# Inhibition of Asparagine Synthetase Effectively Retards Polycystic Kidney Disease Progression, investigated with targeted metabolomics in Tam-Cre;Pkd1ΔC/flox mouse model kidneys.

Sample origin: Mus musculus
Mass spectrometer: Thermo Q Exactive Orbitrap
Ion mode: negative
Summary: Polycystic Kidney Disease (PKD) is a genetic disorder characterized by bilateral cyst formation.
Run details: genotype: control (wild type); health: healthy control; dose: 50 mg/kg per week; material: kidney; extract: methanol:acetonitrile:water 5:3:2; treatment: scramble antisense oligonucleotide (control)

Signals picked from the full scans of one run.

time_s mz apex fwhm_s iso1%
178 82.954 6.6e4 8 -
178 85.030 6.3e4 8 -
178 593.373 4.4e5 19 -
178 68.996 2.3e5 46 -
178 450.297 1.0e5 2 -
178 899.565 8.4e4 6 -
178 171.066 8.3e4 4 -
178 393.312 8.4e4 7 -
178 119.035 6.9e4 8 -
178 201.113 6.7e4 11 -
178 378.301 6.2e4 2 -
179 106.041 3.7e5 3 -
179 677.449 6.7e4 5 -
180 671.565 9.2e4 3 -
180 422.328 8.9e4 8 -
180 551.363 8.7e4 10 -
180 341.270 4.8e5 2 19
180 279.233 1.4e5 2 -
180 337.311 9.4e4 5 -
180 367.215 7.9e4 2 -
180 249.153 6.5e4 4 -
180 535.403 2.2e5 13 38
180 499.364 1.9e5 2 -
180 134.047 8.5e4 15 -
180 137.987 7.6e4 23 -
180 213.150 7.5e4 7 -
180 794.548 7.4e4 1 -
180 136.863 1.7e5 4 -
181 389.288 1.3e5 3 -
181 375.280 7.2e4 3 -
181 389.296 4.0e5 6 -
181 371.138 7.4e4 10 -
181 83.025 6.1e5 2 -
181 99.020 6.7e4 2 -
182 306.201 9.4e4 4 -
182 357.280 1.9e5 2 -
182 389.294 4.1e5 12 -
182 375.278 1.0e5 6 -
182 870.621 6.3e4 3 -
183 439.379 7.0e4 7 -
183 846.438 6.9e4 2 -
183 98.619 6.9e4 6 -
183 592.323 6.6e4 3 -
183 512.362 6.1e5 45 -
183 389.326 3.1e5 2 -
183 513.355 1.6e5 4 -
183 430.215 1.1e5 4 -
183 307.194 7.3e4 6 -
183 213.150 6.2e4 3 -
183 418.344 4.7e5 4 -
183 797.533 4.1e5 5 57
183 736.492 3.9e5 19 49
183 157.051 1.7e5 9 -
183 248.582 1.5e5 3 -
183 759.518 1.3e5 5 59
183 487.268 1.3e5 10 -
183 443.260 9.7e4 11 -
183 816.532 9.5e4 4 -
183 84.009 9.2e4 13 -
183 789.592 9.0e4 3 -
183 820.563 9.0e4 2 -
183 723.497 8.7e4 6 -
183 218.852 8.3e4 5 -
183 687.578 7.9e4 5 -
183 704.569 7.7e4 5 -
183 512.290 7.7e4 19 -
183 143.035 7.1e4 3 -
183 240.081 6.8e4 5 -
183 241.108 6.5e4 17 -
183 741.507 6.4e4 6 -
183 136.863 1.8e5 3 -
183 175.061 6.3e4 1 -
184 561.438 5.0e5 3 -
184 613.559 2.5e5 3 47
184 65.170 2.2e5 3 -
184 299.259 9.0e4 5 -
184 196.028 8.3e4 6 -
184 65.059 6.5e5 2 -
184 368.266 6.5e5 48 12
184 173.046 5.4e5 43 -
184 589.336 1.7e5 5 -
184 395.293 9.9e4 12 -
184 132.924 9.7e4 3 -
184 227.093 7.6e4 22 -
184 446.170 6.9e4 3 -
184 155.866 6.9e4 3 -
184 291.210 3.8e5 2 15
184 355.158 3.6e5 2 -
184 161.914 3.2e5 12 -
184 337.236 1.6e5 3 -
184 639.415 6.9e4 2 -
184 317.250 2.0e5 2 -
184 533.455 8.2e4 2 -
184 261.985 8.0e4 2 -
184 349.241 7.8e4 2 -
184 271.082 7.8e4 3 -
184 133.992 6.9e4 6 -
185 495.318 3.5e5 3 37
185 562.440 2.0e5 3 -
185 393.296 1.9e5 31 -
185 588.528 1.4e5 2 -
185 807.603 1.3e5 2 -
185 808.605 1.2e5 2 -
185 528.310 1.0e5 6 -
185 590.339 8.0e4 3 -
185 571.325 6.9e4 2 -
185 670.300 6.7e4 6 -
185 419.337 6.4e4 1 -
185 242.176 1.5e5 1 -
185 315.254 9.7e4 2 -
185 80.917 5.7e5 11 -
185 118.918 9.9e4 15 -
185 654.461 6.6e4 7 -
185 276.054 6.4e4 6 -
185 83.025 4.2e5 1 -
185 199.061 1.4e5 14 -
186 99.926 4.2e5 20 -
186 537.489 1.9e5 2 -
186 126.936 1.1e5 4 -
186 876.505 1.0e5 2 53
186 464.315 1.0e5 5 -
186 367.272 8.8e4 9 -
186 474.388 1.2e5 24 -
186 369.259 1.1e5 6 -
186 513.365 1.0e5 2 -
186 397.255 7.3e4 7 -
186 444.359 1.7e5 3 -
186 588.456 1.2e5 3 -
186 319.222 1.1e5 2 -
186 486.273 1.0e5 3 -
186 914.584 6.9e4 7 -
186 411.348 6.7e4 5 -
186 468.282 6.4e4 5 -
187 787.533 8.1e4 2 -
187 903.525 6.9e4 4 -
187 343.267 8.7e4 2 -
187 755.641 5.4e5 2 58
187 443.356 5.1e5 2 -
187 563.505 4.3e5 2 45
187 317.225 4.0e5 2 19
187 327.254 3.5e5 2 19
187 67.950 2.7e5 2 -
187 521.334 1.8e5 3 40
187 70.312 1.1e5 2 -
187 68.061 9.6e4 2 -
187 639.575 9.2e4 2 -
187 450.297 9.1e4 2 -
187 381.174 7.7e4 2 -
187 83.025 6.0e5 2 -
187 587.453 3.5e5 3 -
187 363.252 1.2e5 2 -
187 874.491 1.2e5 10 -
187 596.348 9.1e4 6 -
187 614.544 7.9e4 2 -
187 71.014 7.3e4 11 -
187 287.994 7.2e4 6 -
188 535.403 2.1e5 9 -
188 461.349 6.7e4 3 -
188 325.275 6.6e4 3 -
188 590.339 6.5e4 2 -
188 116.926 5.6e5 2 -
188 392.317 1.3e5 11 -
188 97.328 1.3e5 5 -
188 826.561 1.1e5 2 -
188 573.310 1.0e5 2 -
188 790.503 9.7e4 8 -
188 277.184 8.6e4 9 -
188 687.578 8.4e4 8 -
188 875.493 8.1e4 2 -
188 171.066 7.6e4 3 -
188 538.377 7.0e4 11 -
188 515.282 6.9e4 7 -
188 363.327 6.6e4 4 -
188 213.150 6.7e4 3 -
188 843.595 6.2e4 9 -
189 136.863 1.3e5 3 -
189 375.278 7.2e4 7 -
189 293.179 1.2e5 9 -
190 417.322 1.8e5 3 24
190 389.335 7.0e4 5 -
190 593.373 4.1e5 24 -
190 389.326 2.8e5 10 -
190 701.594 2.2e5 8 -
190 97.328 1.3e5 2 -
190 786.508 9.1e4 3 -
190 459.351 8.1e4 17 -
190 793.536 7.9e4 8 80
190 611.329 7.2e4 5 -
190 637.560 2.2e5 3 57
190 393.278 1.1e5 4 -
190 113.989 7.0e4 2 -
190 393.312 7.0e4 2 -
190 401.141 6.9e4 7 -
190 309.174 8.3e4 3 -
190 389.276 6.4e4 6 -
191 174.049 6.6e4 4 -
191 136.863 1.4e5 4 -
191 135.971 9.0e4 7 -
191 521.387 6.7e4 6 -
191 417.205 1.4e5 2 -
